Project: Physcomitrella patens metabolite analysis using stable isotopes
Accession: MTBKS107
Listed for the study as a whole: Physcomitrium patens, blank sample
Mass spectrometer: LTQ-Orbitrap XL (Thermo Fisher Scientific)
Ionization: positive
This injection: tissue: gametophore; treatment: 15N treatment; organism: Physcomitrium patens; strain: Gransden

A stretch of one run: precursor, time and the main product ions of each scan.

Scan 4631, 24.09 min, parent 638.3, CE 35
strong (>30%): 620.2 619.4 592.2
medium (5-30%): 610.2 474.2 609.3 500.2 591.3 456.3 482.2
weak (<5%): 475.2 473.4 472.3 501.2 602.3 499.1 483.2

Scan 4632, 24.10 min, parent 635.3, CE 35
strong (>30%): 618.2
medium (5-30%): 608.3 590.3 473.3 499.3 472.4 607.5
weak (<5%): 455.2 481.3 498.2 589.3 471.2 600.3 454.4

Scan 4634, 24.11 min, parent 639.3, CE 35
strong (>30%): 621.2
medium (5-30%): 620.4 622.2 593.3 611.2 475.2 594.3 610.4 619.2 612.3 457.2 592.4 501.2
weak (<5%): 473.2 474.3 483.2 476.3

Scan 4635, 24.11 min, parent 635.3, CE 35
strong (>30%): 617.2
medium (5-30%): 607.2 589.3 472.2 498.2 454.2
weak (<5%): 480.2 470.0 599.4

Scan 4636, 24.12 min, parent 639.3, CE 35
strong (>30%): 622.2 594.2
medium (5-30%): 612.2 476.2 502.2
weak (<5%): 475.3 458.2 474.2 484.3 604.3 611.4 457.3

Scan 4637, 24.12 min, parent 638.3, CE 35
strong (>30%): 620.2 619.3
medium (5-30%): 610.2 592.3 474.2 609.2 500.2 591.3 456.2
weak (<5%): 472.3 482.3 475.2 602.0 473.3 457.3 501.3

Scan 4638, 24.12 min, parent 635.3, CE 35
strong (>30%): 618.3 608.3
medium (5-30%): 590.3 617.4 473.2 499.3 607.2 472.2 589.5
weak (<5%): 455.3 481.2 498.0 471.3 470.3 454.3 600.3

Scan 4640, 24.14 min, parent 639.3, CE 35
strong (>30%): 621.2
medium (5-30%): 620.4 622.2 611.2 593.3 475.2 619.3 594.2 592.5 457.3
weak (<5%): 501.2 474.3 610.2 612.2 473.1 483.2

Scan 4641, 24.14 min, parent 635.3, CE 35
strong (>30%): 617.2
medium (5-30%): 607.2 589.3 472.2 498.2 454.2
weak (<5%): 480.3 470.3 599.2

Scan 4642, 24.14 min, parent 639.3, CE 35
strong (>30%): 622.2
medium (5-30%): 594.1 612.2 476.2
weak (<5%): 502.2 475.2 458.2 604.2 484.3 474.2

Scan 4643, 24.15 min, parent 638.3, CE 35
strong (>30%): 620.2 619.4
medium (5-30%): 610.2 592.3 474.2 591.5 609.2 500.2
weak (<5%): 456.3 475.2 482.3 472.2 602.2 473.2

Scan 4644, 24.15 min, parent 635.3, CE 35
strong (>30%): 618.3
medium (5-30%): 608.2 590.3 617.4 473.3 607.3 499.2 472.2
weak (<5%): 589.5 455.3 481.2 498.2 600.1 471.2 454.2 470.3

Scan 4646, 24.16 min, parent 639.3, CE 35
strong (>30%): 621.2
medium (5-30%): 622.3 620.2 593.3 611.2 475.2 619.3
weak (<5%): 457.3 612.3 594.2 592.4 483.3 501.1 610.5 473.2

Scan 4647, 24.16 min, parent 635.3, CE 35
strong (>30%): 617.2
medium (5-30%): 607.2 589.2 472.2
weak (<5%): 498.1 454.3 480.2

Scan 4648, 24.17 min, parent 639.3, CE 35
strong (>30%): 622.2
medium (5-30%): 594.3 612.2
weak (<5%): 476.3 475.3 593.5 502.2 484.2 458.3

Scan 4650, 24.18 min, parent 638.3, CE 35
strong (>30%): 620.2 619.4
medium (5-30%): 592.3 610.2 474.2 609.4
weak (<5%): 591.3 500.2 456.2 482.3 472.2

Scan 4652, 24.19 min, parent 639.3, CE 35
strong (>30%): 621.3 620.5
medium (5-30%): 622.2 593.3 619.3 611.2 475.2
weak (<5%): 594.3 592.5 612.1 501.1 483.3

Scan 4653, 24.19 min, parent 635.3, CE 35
strong (>30%): 617.3
medium (5-30%): 589.2 607.4
weak (<5%): 472.2 498.2

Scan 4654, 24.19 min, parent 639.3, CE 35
strong (>30%): 622.2
medium (5-30%): 594.3 612.1
weak (<5%): 476.4 475.4

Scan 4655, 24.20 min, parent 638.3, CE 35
strong (>30%): 620.2
medium (5-30%): 619.2 610.2 592.2
weak (<5%): 609.2 474.2 591.3 500.2 482.3

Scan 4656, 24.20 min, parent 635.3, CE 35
strong (>30%): 618.2
medium (5-30%): 590.2 608.4
weak (<5%): 607.5 473.3

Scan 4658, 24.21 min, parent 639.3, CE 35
strong (>30%): 621.3
medium (5-30%): 622.2 620.2 619.3 593.2 611.2
weak (<5%): 475.2 594.2 457.3 612.3 501.2

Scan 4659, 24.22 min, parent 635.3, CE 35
strong (>30%): 617.2
weak (<5%): 607.2 589.4 472.2

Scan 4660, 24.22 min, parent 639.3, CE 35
strong (>30%): 622.2
medium (5-30%): 594.3 612.3
weak (<5%): 476.3 502.2

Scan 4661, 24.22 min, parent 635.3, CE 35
strong (>30%): 618.3
medium (5-30%): 617.4 590.3 608.2
weak (<5%): 607.3 473.3

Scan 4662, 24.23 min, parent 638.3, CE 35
strong (>30%): 620.2
medium (5-30%): 619.2 610.2 592.3
weak (<5%): 609.3 474.3 500.2

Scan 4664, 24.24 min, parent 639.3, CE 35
strong (>30%): 621.2 620.5
medium (5-30%): 622.2 619.2 611.2 593.3 475.2
weak (<5%): 612.3 594.4 501.2 610.2 457.2 592.4

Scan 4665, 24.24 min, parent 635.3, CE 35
strong (>30%): 617.2
medium (5-30%): 607.2
weak (<5%): 589.2

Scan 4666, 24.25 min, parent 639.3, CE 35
strong (>30%): 622.2
medium (5-30%): 612.1 594.4
weak (<5%): 476.3 593.8 502.3

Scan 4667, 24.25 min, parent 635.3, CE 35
strong (>30%): 618.2
medium (5-30%): 608.3
weak (<5%): 590.4

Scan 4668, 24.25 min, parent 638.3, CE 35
strong (>30%): 620.3 619.5
medium (5-30%): 610.2 592.3 609.3
weak (<5%): 474.3 591.5 500.3

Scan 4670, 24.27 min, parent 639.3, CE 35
strong (>30%): 621.2 620.5 622.2
medium (5-30%): 611.3 619.2 593.3 610.5 612.3
weak (<5%): 475.2 594.3 501.2 483.2 609.2 457.3 592.4

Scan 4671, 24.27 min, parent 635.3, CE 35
strong (>30%): 617.2
medium (5-30%): 607.2
weak (<5%): 589.3 472.3

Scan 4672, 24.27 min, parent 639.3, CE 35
strong (>30%): 622.2
medium (5-30%): 612.4 594.1
weak (<5%): 476.2 611.5

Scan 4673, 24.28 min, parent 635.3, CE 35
strong (>30%): 618.2
medium (5-30%): 608.3
weak (<5%): 590.4 607.5 473.3

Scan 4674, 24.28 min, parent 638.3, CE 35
strong (>30%): 620.2 619.2 610.3
medium (5-30%): 609.3 592.3
weak (<5%): 474.2 591.2 500.2 471.3

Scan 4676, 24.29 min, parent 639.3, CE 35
strong (>30%): 621.2 611.3
medium (5-30%): 620.2 622.3 619.2 610.4 612.4 593.3 475.2 609.3
weak (<5%): 594.3 501.2 457.3 592.4 474.3 483.2

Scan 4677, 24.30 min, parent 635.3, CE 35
strong (>30%): 617.2 607.3
medium (5-30%): 589.2
weak (<5%): 472.2

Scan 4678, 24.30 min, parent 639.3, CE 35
strong (>30%): 622.2 612.3
medium (5-30%): 594.2 476.3
weak (<5%): 611.3 475.3 458.3 484.3 604.1

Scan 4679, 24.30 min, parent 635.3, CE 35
strong (>30%): 618.2 608.3
medium (5-30%): 607.4 617.5 590.3
weak (<5%): 473.3 472.3 589.2 499.1

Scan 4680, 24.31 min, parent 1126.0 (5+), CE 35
strong (>30%): 1366.5 1091.9 1378.6 1365.8 1369.9 1345.0 1344.0 1382.0 1365.1 1377.4 1292.0 1340.9 1361.6 1106.0 1333.7 1337.1 1382.6
medium (5-30%): 1107.6 1349.8 1384.8 1340.1 1092.9 1374.8 1364.2 1346.0 1348.0 1291.1 1341.8

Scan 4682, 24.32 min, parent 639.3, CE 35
strong (>30%): 621.2 611.3 620.4
medium (5-30%): 622.3 612.3 610.4 619.2 593.3 609.2 475.2 594.3
weak (<5%): 592.3 501.2 457.3 483.2 473.2 603.4

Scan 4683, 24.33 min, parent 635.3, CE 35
strong (>30%): 617.2 607.3
medium (5-30%): 589.2
weak (<5%): 472.3 498.3

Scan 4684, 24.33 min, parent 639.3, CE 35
strong (>30%): 622.2 612.2
medium (5-30%): 594.4 611.3 476.2
weak (<5%): 458.2 593.6 475.5 502.3 604.3 474.3

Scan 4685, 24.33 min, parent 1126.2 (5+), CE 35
strong (>30%): 1366.4 1365.5 1378.1 1092.1 1370.6 1382.5 1361.9 1344.9 1369.6
medium (5-30%): 1378.9 1340.9 1291.5 1381.8 1333.4 1349.4 1107.6 1344.1 1091.1 1341.8 1348.2 1377.4 1106.2 1384.7 1108.4 1337.1 1319.1 1110.6 1102.9

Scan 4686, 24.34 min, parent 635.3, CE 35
strong (>30%): 608.3 618.2 607.5
medium (5-30%): 617.4 590.4
weak (<5%): 472.3 473.3 589.3 499.3 498.3

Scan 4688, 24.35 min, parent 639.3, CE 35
strong (>30%): 621.3 611.3 620.4
medium (5-30%): 610.4 622.3 612.3 619.2 593.3 609.3 475.2
weak (<5%): 501.2 594.3 457.3 592.5 483.2 474.2 473.2 476.2

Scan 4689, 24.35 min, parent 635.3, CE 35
strong (>30%): 617.3 607.3
medium (5-30%): 589.2 472.2
weak (<5%): 498.1 454.3 480.2 470.2

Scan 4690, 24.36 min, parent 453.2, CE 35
strong (>30%): 435.1 313.0 305.2 311.1
medium (5-30%): 323.1
weak (<5%): 183.1 287.2 165.0 181.0 417.1

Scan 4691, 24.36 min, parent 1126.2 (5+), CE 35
strong (>30%): 1366.4 1382.2 1341.1 1091.6 1365.6 1370.6 1378.5 1292.1 1362.0
medium (5-30%): 1344.6 1377.7 1345.7 1370.0 1291.3 1337.0 1340.2 1092.5 1343.5 1333.6 1321.5 1349.2 1350.1 1100.0 1369.3 1111.5 1342.1 1367.4 1374.5

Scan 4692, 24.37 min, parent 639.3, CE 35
strong (>30%): 622.3 612.3
medium (5-30%): 594.3 611.3 621.3 476.3
weak (<5%): 458.3 502.2 475.2 593.4 604.4 484.4
